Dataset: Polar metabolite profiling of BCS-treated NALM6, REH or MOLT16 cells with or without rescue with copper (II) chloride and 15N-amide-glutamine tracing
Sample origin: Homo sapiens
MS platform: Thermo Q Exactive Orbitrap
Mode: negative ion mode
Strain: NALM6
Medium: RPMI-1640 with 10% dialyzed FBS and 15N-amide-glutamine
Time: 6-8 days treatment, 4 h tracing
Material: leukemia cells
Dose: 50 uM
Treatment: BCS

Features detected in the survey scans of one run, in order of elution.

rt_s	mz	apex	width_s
767	197.995	9.5e5	14
767	219.969	9.4e5	20
767	138.987	8.9e5	17
767	418.963	6.7e5	12
767	125.996	6.1e5	17
767	91.022	4.6e5	458
767	143.109	3.7e5	505
767	139.995	3.1e5	20
767	154.995	2.4e5	15
767	339.057	2.3e5	13
767	171.140	2.1e5	419
767	82.996	1.5e5	12
767	171.008	1.4e5	12
767	136.042	1.3e5	233
767	399.010	1.2e5	11
768	422.088	1.9e5	14
768	154.005	5.2e5	17
768	251.041	2.8e5	11
768	125.008	2.5e5	20
768	96.004	1.9e5	9
768	233.031	1.9e5	9
768	259.046	1.6e5	15
768	200.995	1.4e5	14
770	461.058	1.0e6	15
770	172.027	6.2e5	44
770	229.977	2.7e5	33
770	458.903	2.3e5	30
770	116.001	2.0e5	45
770	287.041	1.9e5	12
770	131.000	1.5e5	48
770	235.943	1.4e5	14
770	217.019	1.3e5	33
770	419.967	1.2e5	14
770	125.000	1.2e5	12
770	219.052	1.2e5	23
772	197.968	2.7e5	6
772	226.019	2.3e5	41
772	198.016	2.1e5	9
772	153.948	1.8e5	9
772	198.012	1.6e5	6
773	259.961	2.0e5	20
775	197.997	7.4e5	11
775	349.042	3.1e5	14
775	154.006	2.0e5	14
775	236.998	1.6e5	25
776	129.057	1.5e5	368
776	304.031	1.5e5	11
776	78.959	1.2e5	12
778	337.959	2.4e5	12
778	112.990	1.5e5	5
781	117.021	3.9e5	11
781	134.995	2.4e5	24
781	426.058	1.7e5	26
781	116.980	1.6e5	9
781	509.079	1.2e5	26
782	117.988	8.4e5	11
782	197.998	3.0e5	11
782	238.968	1.4e5	21
784	256.956	1.4e6	18
784	427.054	7.0e5	24
785	87.009	7.0e5	191
785	96.970	5.1e5	9
785	116.980	2.0e5	15
785	221.031	1.5e5	15
785	116.988	1.4e5	21
785	116.951	1.3e5	12
785	234.974	1.2e5	14
787	337.042	7.4e5	16
787	138.966	6.5e5	21
787	178.959	2.0e5	26
787	278.937	1.3e5	18
788	118.989	3.0e5	23
788	116.981	1.4e5	11
790	116.951	1.2e5	11
791	96.978	2.1e5	364
791	661.944	1.2e5	11
793	271.473	6.8e5	15
793	388.945	3.0e5	43
793	409.044	2.5e5	26
793	213.080	1.4e5	367
794	521.984	1.5e6	15
794	442.018	1.4e5	21
794	543.953	1.5e6	18
794	546.944	3.3e5	17
796	141.021	4.5e5	21
796	524.975	3.0e5	15
796	565.935	1.4e5	20
796	272.969	1.4e5	16
796	272.472	1.4e5	14
797	257.982	1.9e6	3
797	345.058	4.6e5	14
797	138.987	2.8e5	6
797	271.973	2.3e5	18
797	512.956	1.7e5	3
797	276.988	1.6e5	14
797	229.987	1.5e5	5
797	317.052	1.5e5	7
797	394.938	1.5e5	5
797	350.975	1.4e5	3
799	219.015	5.6e5	17
799	312.037	2.9e5	15
799	315.995	1.7e5	20
805	349.042	4.6e5	17
805	424.055	3.0e5	32
805	231.015	2.4e5	13
805	159.031	1.9e5	17
805	455.061	1.9e5	13
805	289.021	1.8e5	16
807	245.031	2.2e5	15
808	143.000	1.8e5	55
810	129.021	1.4e6	214
811	199.009	3.2e5	40
811	205.000	1.3e5	18
812	313.005	2.9e5	54
816	259.010	2.3e5	14
816	187.967	1.5e5	15
816	185.988	1.2e5	73
817	337.042	5.6e5	23
817	229.959	4.3e5	20
819	112.990	1.7e5	196
819	215.998	1.5e5	17
822	292.978	1.7e5	15
822	72.993	1.3e5	23
823	370.956	1.2e5	17
825	145.016	1.6e6	193
825	117.021	4.5e5	159
828	94.993	1.4e5	111
832	319.031	3.7e5	18
834	373.042	1.9e5	15
835	345.058	3.9e5	15
837	240.052	5.0e5	13
837	159.529	2.9e5	14
837	216.052	2.6e5	15
837	386.009	1.2e5	14
838	342.045	9.4e5	13
839	89.025	5.8e5	18
839	364.027	2.6e5	15
840	343.049	1.2e5	12
843	435.079	1.5e5	37
843	335.063	3.9e5	20
843	217.036	1.6e5	20
843	273.062	1.5e5	16
845	198.955	1.7e5	310
846	153.114	2.1e5	20
846	145.100	1.7e5	23
846	275.041	1.5e5	19
851	71.014	1.4e5	356
866	348.030	1.2e5	18
869	347.026	9.1e5	20
872	89.025	5.7e5	20
874	178.061	4.0e5	26
875	195.087	8.3e5	26
875	380.048	1.8e5	43
875	251.016	1.3e5	45
875	450.090	1.2e5	21
877	156.079	1.6e5	23
877	391.181	1.2e5	17
878	131.084	1.6e6	23
878	128.001	4.6e5	78
878	369.199	3.6e5	16
878	301.051	1.7e5	30
878	379.207	1.7e5	15
879	235.080	2.9e5	27
880	183.114	1.5e6	24
880	138.095	3.1e5	21
880	205.096	1.8e5	27
884	89.025	5.5e5	50
886	154.949	4.8e5	272
886	194.907	3.9e5	40
892	116.930	4.0e5	41
895	519.051	1.2e5	18
898	254.982	2.9e5	15
904	135.032	9.2e5	33
912	111.011	5.1e5	12
913	135.032	9.0e5	71
913	214.000	6.0e5	154
924	320.896	1.5e5	228
926	384.004	1.6e5	14
929	170.011	2.2e5	159
929	141.021	1.9e5	19
930	80.965	4.4e5	28
930	101.025	4.2e5	18
943	258.921	2.9e5	289
944	213.983	1.2e6	34
944	80.965	4.5e5	11
946	89.025	5.7e5	22
949	378.989	2.5e5	18
950	426.955	1.2e5	12
950	147.032	6.4e5	51
950	80.965	4.1e5	8
952	411.964	1.9e6	20
952	117.021	3.3e5	9
952	432.943	2.3e5	20
952	167.977	1.4e5	20
952	454.925	1.3e5	20
952	322.981	1.2e5	22
953	412.955	9.1e5	20
953	168.985	1.6e5	23
956	413.959	1.6e5	20
956	166.056	2.1e5	405
964	89.025	5.6e5	26
964	80.965	4.3e5	12
964	335.009	1.5e5	21
967	141.003	2.0e5	22
970	111.011	4.5e5	36
972	444.949	1.6e5	22
981	89.025	5.5e5	8
981	298.914	1.7e5	226
994	89.025	5.9e5	48
994	363.978	3.5e5	20
997	101.025	4.0e5	97
1004	111.010	4.1e5	8
1007	381.988	1.8e5	19
1014	147.032	5.5e5	57
1015	111.010	4.0e5	39
1015	406.903	2.4e5	179
1031	87.009	3.4e5	112
1035	135.947	1.4e5	355
1041	172.959	1.2e6	274
1041	89.025	5.3e5	28
1041	232.926	2.3e5	187
1043	80.965	4.3e5	87
1046	140.967	1.4e5	234
1060	173.959	1.3e5	262
1065	111.011	3.8e5	37
1068	89.025	5.4e5	39
1068	91.022	3.0e5	42
1069	250.948	2.8e5	213
1069	80.965	4.5e5	23
1069	328.926	3.8e5	215
1083	80.965	4.0e5	11
1083	101.025	3.5e5	49
1086	314.887	2.1e5	196
1099	91.022	2.6e5	8
1103	254.920	2.0e5	136
1108	154.961	1.7e5	205
1109	94.993	4.1e5	194
1109	172.972	2.0e5	218
1111	101.025	3.3e5	23
1112	354.879	1.3e5	121
1114	376.861	1.4e5	57
1114	180.960	2.7e5	213
1114	204.914	1.8e5	227
1115	246.931	2.3e5	79
1117	244.906	2.1e5	51
1117	365.993	2.4e5	26
1117	310.878	1.7e5	32
1119	350.871	1.6e5	12
1119	416.842	1.4e5	10
1122	389.872	1.2e5	6
1125	128.001	1.7e5	42
1125	746.748	1.3e5	6
1126	140.980	1.0e6	6
1129	117.021	3.9e5	87
1129	162.954	2.6e5	6
1129	790.073	1.8e5	7
1129	825.061	1.6e5	7
1129	754.417	1.5e5	7
1131	944.021	3.9e5	12
1132	124.003	4.4e5	10
1132	372.894	2.8e5	42
1132	200.959	2.5e5	15
1132	228.838	2.4e5	3
1132	966.011	2.3e5	10
1132	789.739	1.7e5	12
1132	966.346	1.5e5	6
1134	229.027	2.9e5	6
1134	162.971	2.5e5	9
1134	335.063	1.6e5	3
1135	188.931	3.4e5	9
1135	386.881	1.2e5	4
1136	122.974	3.5e5	13
1136	79.865	2.6e5	6
1136	759.760	2.6e5	6
1136	122.933	2.6e5	10
1136	188.871	2.2e5	26
1136	288.888	2.0e5	29
1136	294.882	1.7e5	4
1136	295.043	1.5e5	4
1136	182.006	1.4e5	10
1136	540.821	1.4e5	3
1136	403.877	1.4e5	4
1138	228.840	4.4e5	9
1138	334.732	2.6e5	10
1138	248.896	2.3e5	22
1138	334.880	5.7e5	22
1138	188.931	4.6e5	6
1138	99.009	3.7e5	23
1138	378.886	3.6e5	4
1138	168.963	3.3e5	36
1138	478.858	3.1e5	13
1138	103.414	2.5e5	9
1138	334.870	2.1e5	9
1138	303.903	2.1e5	6
1138	498.820	1.7e5	19
1138	417.904	1.4e5	4
1138	85.752	1.3e5	9
1139	246.898	5.9e5	25
1139	163.965	1.7e6	35
1139	228.921	1.1e6	29
1139	228.923	7.2e5	12
1139	156.956	6.9e5	25
1139	458.828	3.4e5	22
1139	129.032	3.1e5	381
1139	601.805	2.9e5	17
1139	646.788	2.3e5	7
1139	205.967	2.3e5	13
1139	384.876	2.3e5	6
1139	375.870	1.5e5	12
1139	377.911	1.5e5	19
1139	352.895	1.4e5	12
1141	613.299	1.1e6	20
1141	286.891	5.7e5	26
1141	256.237	1.9e5	8
1141	228.942	1.0e6	17
1141	614.802	7.4e5	22
1141	898.206	6.1e5	14
1141	375.923	5.1e5	23
1141	845.224	5.0e5	22
1141	402.884	4.9e5	21
1141	789.739	4.5e5	12
1141	860.381	3.7e5	12
1141	315.902	3.4e5	4
1141	449.861	2.7e5	19
1141	335.057	2.7e5	7
1141	70.313	2.4e5	6
1141	694.761	2.3e5	4
1141	388.888	1.9e5	9
1141	354.860	1.9e5	19
1141	634.298	1.7e5	9
1141	434.856	1.5e5	19
1141	87.974	1.2e5	7
1142	336.901	2.2e6	29
1142	334.876	7.4e5	29
1142	294.887	6.6e5	27
1142	697.439	1.4e5	4
1142	272.922	2.2e6	13
1142	164.965	1.7e6	33
1142	376.907	1.6e6	29
1142	189.944	1.6e6	35
1142	580.313	8.0e5	17
1142	362.892	6.7e5	23
1142	180.927	6.2e5	32
1142	167.962	5.8e5	35
1142	315.402	5.0e5	12
1142	188.932	4.8e5	6
1142	237.933	4.6e5	25
1142	392.855	4.1e5	22
1142	79.865	4.1e5	6
1142	225.969	3.6e5	16
1142	243.980	3.2e5	27
1142	527.331	2.7e5	19
1142	101.990	2.7e5	33
1142	76.200	2.6e5	6
1142	394.853	1.7e5	15
1142	971.686	1.7e5	6
1142	614.301	1.2e5	6
1143	269.928	1.2e6	27
1143	401.080	3.2e5	18
1144	613.800	2.0e6	23
1144	82.975	1.8e6	32
1144	983.672	1.5e6	20
1144	277.925	1.4e6	24
1144	950.686	1.3e6	25
1144	295.405	1.2e6	23
1144	654.789	1.1e6	19
1144	683.440	1.1e6	19
1144	633.796	1.1e6	7
1144	482.872	1.0e6	23
1144	686.778	8.9e5	17
1144	190.956	8.7e5	30
1144	895.369	8.6e5	20
1144	825.227	8.5e5	20
1144	270.929	8.4e5	25
1144	334.918	8.2e5	27
1144	772.746	6.5e5	23
1144	400.890	6.3e5	24
1144	548.830	5.9e5	22
1144	522.864	5.6e5	16
1144	739.760	5.3e5	17
1144	754.417	4.9e5	12
1144	468.856	4.9e5	16
1144	979.341	4.3e5	17
1144	82.973	4.3e5	26
1144	951.187	3.4e5	13
1144	400.904	3.3e5	17
1144	73.978	3.1e5	7
1144	334.924	3.1e5	19
1144	661.450	2.8e5	7
1144	70.313	2.6e5	7
1144	82.087	2.3e5	16
1144	269.042	2.0e5	19
1144	334.864	2.0e5	4
1144	73.728	1.9e5	27
1144	354.893	1.9e5	16
1144	574.820	1.7e5	13
1144	386.881	1.4e5	6
1144	412.887	1.3e5	13
1144	600.817	1.2e5	4
1145	489.854	2.0e5	13
